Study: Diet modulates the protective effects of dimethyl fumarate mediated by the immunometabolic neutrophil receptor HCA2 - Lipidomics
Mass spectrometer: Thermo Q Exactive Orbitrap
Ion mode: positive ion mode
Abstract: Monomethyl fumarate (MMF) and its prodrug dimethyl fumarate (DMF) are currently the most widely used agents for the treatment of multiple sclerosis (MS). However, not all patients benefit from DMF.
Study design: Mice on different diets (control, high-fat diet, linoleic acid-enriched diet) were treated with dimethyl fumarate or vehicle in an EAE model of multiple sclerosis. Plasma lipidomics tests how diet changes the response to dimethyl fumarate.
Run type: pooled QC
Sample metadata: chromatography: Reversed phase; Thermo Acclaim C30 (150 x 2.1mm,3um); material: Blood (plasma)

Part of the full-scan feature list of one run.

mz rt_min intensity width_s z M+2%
1528.163 10.50 2.3e6 14 - -
1608.115 10.50 2.2e6 14 - -
1585.124 10.50 1.6e6 17 - -
1649.152 10.50 1.6e6 25 1 -
1531.152 10.56 6.6e6 13 2 -
1959.942 10.56 5.4e6 14 - -
760.698 10.56 5.0e6 21 - -
2340.224 10.56 3.5e6 13 - -
798.542 10.56 3.2e6 17 - -
783.064 10.56 2.1e6 14 - -
2315.225 10.63 8.8e6 13 1 -
1151.362 10.63 6.0e6 13 2 -
1957.432 10.63 3.1e6 13 - -
771.573 10.63 3.1e6 13 2 -
1576.639 10.63 2.9e6 13 2 -
1521.368 10.63 2.7e6 13 - -
2349.723 10.63 2.7e6 13 - -
2336.718 10.63 2.6e6 13 1 -
2370.710 10.63 1.6e6 14 - -
1968.929 10.63 1.5e6 13 - -
1926.453 10.63 1.5e6 13 - -
1555.150 10.68 6.8e6 10 2 -
1948.948 10.68 6.8e6 10 - -
2327.732 10.68 6.4e6 13 1 95
1175.362 10.68 5.1e6 10 2 -
2328.230 10.68 4.4e6 13 2 -
1934.936 10.68 4.3e6 13 2 -
1957.931 10.68 3.2e6 13 - -
1558.181 10.68 2.9e6 17 - -
1611.133 10.68 2.8e6 25 - -
1562.135 10.68 2.2e6 24 1 -
783.636 10.73 8.1e6 13 1 -
1581.163 10.73 5.8e6 14 1 -
2352.737 10.73 5.3e6 10 1 109
1187.864 10.73 5.2e6 17 - -
1581.666 10.73 4.8e6 24 2 -
1569.667 10.73 4.8e6 10 - -
1985.451 10.73 3.8e6 21 - -
1480.886 10.73 3.5e6 13 1 -
1972.440 10.73 3.1e6 17 2 -
2377.737 10.73 3.1e6 21 - -
706.575 10.73 1.1e6 14 - -
603.534 10.79 8.5e6 17 1 -
2402.752 10.79 7.3e6 11 1 97
1606.176 10.79 6.1e6 11 2 -
2403.251 10.79 5.8e6 11 2 -
1612.147 10.79 5.6e6 17 1 43
792.555 10.79 5.3e6 14 - -
819.583 10.79 2.9e6 14 1 84
1602.144 10.79 2.7e6 14 - -
1212.371 10.79 2.5e6 18 - -
1605.185 10.79 1.9e6 18 - -
2025.484 10.85 9.0e6 10 1 -
2430.275 10.85 8.1e6 10 - -
2451.765 10.85 8.0e6 14 - -
2023.972 10.85 7.0e6 18 1 -
2431.790 10.85 6.6e6 10 1 26
1617.670 10.85 5.8e6 18 1 -
2022.461 10.85 5.7e6 18 2 -
1227.390 10.85 5.6e6 14 - -
757.624 10.85 5.1e6 14 1 -
1648.656 10.85 5.0e6 14 - -
2439.764 10.85 3.2e6 10 - -
2455.791 10.85 3.1e6 10 - -
2401.751 10.85 2.9e6 14 - -
1635.153 10.85 2.2e6 18 1 -
2044.965 10.85 1.7e6 14 - -
2457.758 10.85 1.5e6 14 - -
820.619 10.91 8.9e6 20 1 -
1226.886 10.91 8.5e6 14 1 -
2046.971 10.91 6.3e6 14 2 -
2082.466 10.91 3.7e6 14 - -
2081.964 10.91 3.3e6 14 - -
2460.754 10.91 2.0e6 29 - -
833.080 10.91 1.8e6 14 - -
2009.969 10.91 1.1e6 34 2 -
900.567 10.96 7.7e6 10 - -
1212.873 10.96 4.2e6 18 2 -
1711.168 10.96 4.0e6 10 - -
848.552 10.96 3.0e6 18 - -
1699.166 11.02 6.5e6 13 - -
796.617 11.02 4.5e6 26 1 -
889.581 11.02 4.0e6 13 - -
848.618 11.02 2.0e6 24 - -
577.517 11.02 1.7e6 13 - -
2404.765 11.07 8.0e6 13 1 89
1607.179 11.07 7.7e6 27 1 20
1596.683 11.07 7.3e6 19 - -
1607.680 11.07 6.4e6 13 1 -
2405.270 11.07 5.7e6 19 2 -
1998.974 11.07 3.9e6 19 2 -
634.540 11.07 3.6e6 9 1 -
718.536 11.07 2.4e6 13 - -
1203.889 11.07 1.6e6 22 - -
2371.778 11.12 8.4e6 13 - -
786.482 11.12 7.2e6 16 1 -
1571.980 11.12 5.3e6 13 1 -
1572.408 11.12 4.6e6 13 1 -
1572.023 11.12 3.6e6 16 - -
2391.761 11.12 3.6e6 34 2 -
2786.571 11.12 3.1e6 13 - -
786.850 11.12 2.5e6 16 - -
1984.466 11.12 2.2e6 13 1 -
787.376 11.12 1.5e6 23 - -
1975.977 11.18 6.7e6 16 2 -
1964.992 11.18 6.4e6 13 2 -
2368.773 11.18 5.8e6 13 2 -
2773.567 11.18 5.4e6 13 1 95
2773.072 11.18 5.4e6 13 1 105
1599.650 11.18 4.5e6 10 1 -
2763.071 11.18 3.7e6 13 2 -
1530.134 11.18 2.4e6 16 - -
393.042 11.18 2.3e6 13 2 -
2378.260 11.18 2.2e6 13 - -
393.293 11.18 2.2e6 13 - -
787.463 11.18 2.1e6 23 - -
264.527 11.18 2.1e6 13 - -
2642.962 11.18 2.0e6 13 - -
264.639 11.18 1.8e6 13 - -
264.583 11.18 1.6e6 13 - -
2366.759 11.18 1.0e6 16 - -
264.471 11.18 9.2e5 13 - -
1190.390 11.23 7.2e6 19 2 -
2414.760 11.23 3.5e6 16 - -
2415.263 11.23 3.0e6 13 - -
2031.454 11.23 1.1e6 39 - -
2410.251 11.23 9.4e5 28 - -
818.603 11.29 7.6e6 35 1 -
2021.968 11.29 4.9e6 25 - -
2021.470 11.29 4.7e6 16 - -
1586.657 11.29 3.5e6 9 - -
797.593 11.29 3.2e6 28 2 -
1560.194 11.29 1.7e6 23 - -
2016.956 11.29 1.6e6 19 - -
2385.744 11.29 1.5e6 12 - -
2410.752 11.29 1.3e6 16 - -
2029.452 11.29 1.2e6 39 - -
2033.965 11.29 1.2e6 35 - -
1605.204 11.29 8.2e5 16 - -
798.599 11.34 8.3e6 22 1 -
1662.162 11.34 5.3e6 16 1 48
1628.669 11.34 4.2e6 23 2 -
1576.123 11.34 3.8e6 9 1 -
1235.376 11.34 2.9e6 16 2 -
637.554 11.34 2.5e6 13 1 -
1651.166 11.34 2.5e6 9 - -
790.532 11.34 2.0e6 13 - -
1269.869 11.34 1.8e6 16 1 -
1662.667 11.34 1.7e6 9 2 -
1213.374 11.34 1.6e6 13 - -
1579.138 11.34 1.5e6 9 - -
1637.166 11.34 1.5e6 28 1 -
1188.878 11.34 1.3e6 16 - -
1644.164 11.34 1.2e6 13 - -
605.550 11.38 7.6e6 13 1 -
824.558 11.38 3.5e6 25 1 -
1599.113 11.38 1.8e6 13 - -
1270.374 11.38 1.4e6 16 - -
1215.388 11.38 1.2e6 10 - -
1730.149 11.38 9.8e5 16 - -
1686.159 11.38 9.3e5 10 - -
1666.148 11.38 7.7e5 19 - -
1243.872 11.38 7.7e5 10 - -
809.085 11.44 3.3e6 22 - -
827.589 11.44 1.5e6 13 1 -
890.588 11.44 1.5e6 19 1 -
831.637 11.44 1.4e6 13 1 -
820.582 11.44 1.0e6 16 1 -
611.541 11.44 7.5e5 13 - -
848.616 11.49 8.6e6 19 1 18
782.570 11.49 5.4e6 53 - -
893.561 11.49 2.6e6 19 1 -
944.558 11.49 2.3e6 22 1 -
866.540 11.49 1.6e6 16 1 -
1012.545 11.49 1.4e6 13 - -
806.568 11.49 1.3e6 79 1 -
900.572 11.49 1.2e6 16 1 -
870.596 11.49 1.0e6 16 - -
832.548 11.49 9.2e5 13 - -
780.551 11.49 8.4e5 82 1 -
745.623 11.55 1.9e6 19 1 -
740.556 11.55 9.9e5 15 1 -
870.660 11.55 9.4e5 15 - -
1500.917 11.55 7.0e5 12 - -
1517.939 11.55 6.1e5 12 - -
804.547 11.55 3.5e5 12 - -
756.556 11.55 3.2e5 12 - -
718.575 11.60 7.2e6 19 1 -
748.586 11.60 5.5e6 19 1 10
835.667 11.60 2.3e6 16 - -
1530.147 11.60 2.0e6 12 - -
1644.191 11.65 6.5e6 16 1 -
770.606 11.65 5.8e6 16 1 -
766.537 11.65 3.1e6 13 1 -
844.619 11.65 2.5e6 16 1 -
752.560 11.65 2.2e6 13 - -
884.615 11.65 1.7e6 13 1 -
846.635 11.65 1.6e6 16 1 -
1251.396 11.65 1.5e6 19 2 -
943.574 11.65 1.3e6 19 - -
